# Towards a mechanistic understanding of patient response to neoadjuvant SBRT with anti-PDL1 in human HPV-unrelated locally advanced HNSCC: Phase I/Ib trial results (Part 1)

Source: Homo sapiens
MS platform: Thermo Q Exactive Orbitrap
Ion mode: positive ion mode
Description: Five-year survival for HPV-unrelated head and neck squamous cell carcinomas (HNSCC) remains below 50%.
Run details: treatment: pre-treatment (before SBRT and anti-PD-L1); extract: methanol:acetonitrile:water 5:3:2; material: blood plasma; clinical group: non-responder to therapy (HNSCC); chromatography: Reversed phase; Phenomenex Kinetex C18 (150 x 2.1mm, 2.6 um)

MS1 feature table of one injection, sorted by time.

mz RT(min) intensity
290.302 4.39 8.2e4
293.230 4.39 5.2e4
290.313 4.39 3.0e4
107.086 4.39 2.9e4
167.081 4.39 2.7e4
85.085 4.39 2.4e4
141.051 4.40 4.1e4
293.007 4.40 3.7e4
332.206 4.41 4.0e4
183.102 4.41 3.7e4
269.247 4.41 3.4e4
70.041 4.41 2.6e4
207.033 4.41 2.8e4
168.123 4.43 3.5e4
224.067 4.44 4.8e4
292.965 4.44 4.2e4
521.117 4.44 3.6e4
391.284 4.44 4.8e4
135.117 4.44 4.1e4
324.002 4.44 3.5e4
338.017 4.44 3.4e4
368.995 4.44 3.2e4
201.972 4.44 2.4e4
337.062 4.45 1.9e5
293.234 4.45 6.9e4
187.041 4.45 6.3e4
358.021 4.45 5.8e4
218.138 4.45 5.2e4
629.153 4.45 4.9e4
173.117 4.45 3.9e4
141.051 4.45 3.8e4
75.101 4.45 3.7e4
357.066 4.45 3.6e4
147.113 4.45 3.5e4
360.151 4.45 3.5e4
185.117 4.45 3.4e4
235.133 4.45 3.4e4
429.088 4.45 3.4e4
110.009 4.45 3.3e4
80.025 4.45 3.1e4
379.990 4.45 4.0e4
352.016 4.45 3.9e4
143.107 4.45 3.7e4
128.082 4.45 3.7e4
212.092 4.45 3.5e4
297.243 4.45 3.1e4
171.065 4.45 3.0e4
100.033 4.45 2.9e4
140.070 4.46 9.6e4
71.061 4.46 3.1e4
369.351 4.46 4.3e4
435.170 4.46 4.1e4
393.002 4.46 4.0e4
181.072 4.46 3.2e4
359.006 4.46 3.0e4
199.133 4.46 3.0e4
210.112 4.46 2.5e4
127.075 4.47 7.6e4
129.074 4.47 4.5e4
290.305 4.48 7.9e4
295.930 4.48 7.6e4
350.015 4.48 6.1e4
353.026 4.48 4.2e4
198.112 4.48 2.8e4
137.071 4.49 3.6e4
194.118 4.49 3.2e4
144.138 4.49 2.8e4
150.027 4.49 2.8e4
112.067 4.50 4.2e4
374.099 4.50 3.0e4
146.060 4.50 2.6e4
109.065 4.50 2.6e4
131.061 4.51 3.8e4
186.112 4.51 3.2e4
150.055 4.51 3.1e4
124.059 4.51 2.9e4
179.107 4.53 2.7e4
142.123 4.53 8.5e4
290.308 4.53 7.1e4
115.087 4.53 4.3e4
133.101 4.53 3.2e4
148.097 4.54 2.8e4
100.033 4.54 2.6e4
369.024 4.55 8.6e4
307.113 4.55 7.3e4
510.186 4.55 5.0e4
153.033 4.55 3.8e4
173.079 4.55 3.6e4
200.092 4.55 3.5e4
174.034 4.55 3.4e4
379.990 4.55 3.3e4
345.017 4.55 3.2e4
75.101 4.55 3.2e4
406.138 4.55 3.2e4
152.036 4.55 3.0e4
355.011 4.55 1.1e5
140.070 4.55 8.6e4
199.133 4.55 4.2e4
75.045 4.55 3.9e4
343.017 4.55 3.5e4
97.065 4.55 3.4e4
359.007 4.55 3.3e4
171.993 4.55 3.3e4
268.979 4.56 3.9e4
612.162 4.56 3.7e4
150.091 4.56 3.5e4
174.128 4.56 2.8e4
227.164 4.56 2.7e4
186.981 4.56 3.0e4
295.927 4.57 6.9e4
156.042 4.57 5.3e4
297.243 4.57 2.9e4
159.065 4.57 2.8e4
373.015 4.57 5.3e4
196.126 4.57 3.4e4
127.058 4.57 3.4e4
148.088 4.57 2.8e4
208.097 4.57 2.4e4
338.017 4.58 4.3e4
145.041 4.58 3.5e4
194.118 4.58 3.0e4
128.951 4.58 2.9e4
357.008 4.59 4.8e4
140.070 4.59 1.2e5
94.066 4.59 4.0e4
203.102 4.59 3.6e4
154.123 4.59 3.4e4
185.983 4.59 3.4e4
113.096 4.59 3.1e4
612.184 4.60 3.5e4
156.077 4.60 3.3e4
331.283 4.60 3.2e4
100.048 4.60 2.6e4
115.070 4.60 2.9e4
129.091 4.61 3.0e4
103.087 4.61 2.8e4
198.992 4.62 3.7e4
374.098 4.62 3.1e4
83.537 4.63 3.3e4
253.216 4.63 3.2e4
186.112 4.63 2.8e4
193.122 4.63 2.8e4
111.541 4.63 2.5e4
594.158 4.64 4.9e4
521.137 4.64 4.2e4
269.247 4.64 3.0e4
150.027 4.64 3.0e4
235.133 4.64 3.0e4
100.012 4.64 3.0e4
335.019 4.64 3.0e4
227.164 4.64 2.7e4
165.055 4.64 2.6e4
150.091 4.64 2.3e4
150.055 4.65 2.9e4
181.988 4.66 2.3e4
198.112 4.66 2.0e4
100.033 4.66 3.3e4
135.117 4.66 3.3e4
188.092 4.66 3.1e4
539.145 4.66 3.0e4
237.221 4.66 2.9e4
388.046 4.66 2.7e4
105.091 4.66 2.6e4
71.030 4.67 2.9e4
124.059 4.67 2.4e4
612.160 4.68 3.6e4
353.010 4.68 3.2e4
95.050 4.68 2.6e4
214.122 4.68 2.6e4
75.101 4.68 2.5e4
171.076 4.68 2.3e4
213.148 4.68 2.7e4
187.133 4.68 2.7e4
118.065 4.68 2.4e4
198.097 4.69 2.7e4
69.071 4.70 3.8e4
133.101 4.70 3.0e4
174.128 4.70 2.6e4
224.128 4.70 3.0e4
318.060 4.70 2.8e4
482.153 4.72 3.5e4
211.169 4.72 3.2e4
124.059 4.72 2.4e4
612.185 4.73 3.6e4
335.019 4.73 3.3e4
73.533 4.73 2.7e4
227.022 4.73 2.5e4
359.027 4.73 2.5e4
168.055 4.73 2.5e4
115.070 4.73 2.2e4
360.151 4.73 4.5e4
521.118 4.73 3.4e4
196.126 4.73 3.1e4
107.086 4.73 3.0e4
83.537 4.73 2.9e4
75.101 4.73 2.8e4
89.072 4.73 2.5e4
127.075 4.74 6.6e4
199.069 4.74 2.4e4
137.132 4.74 2.4e4
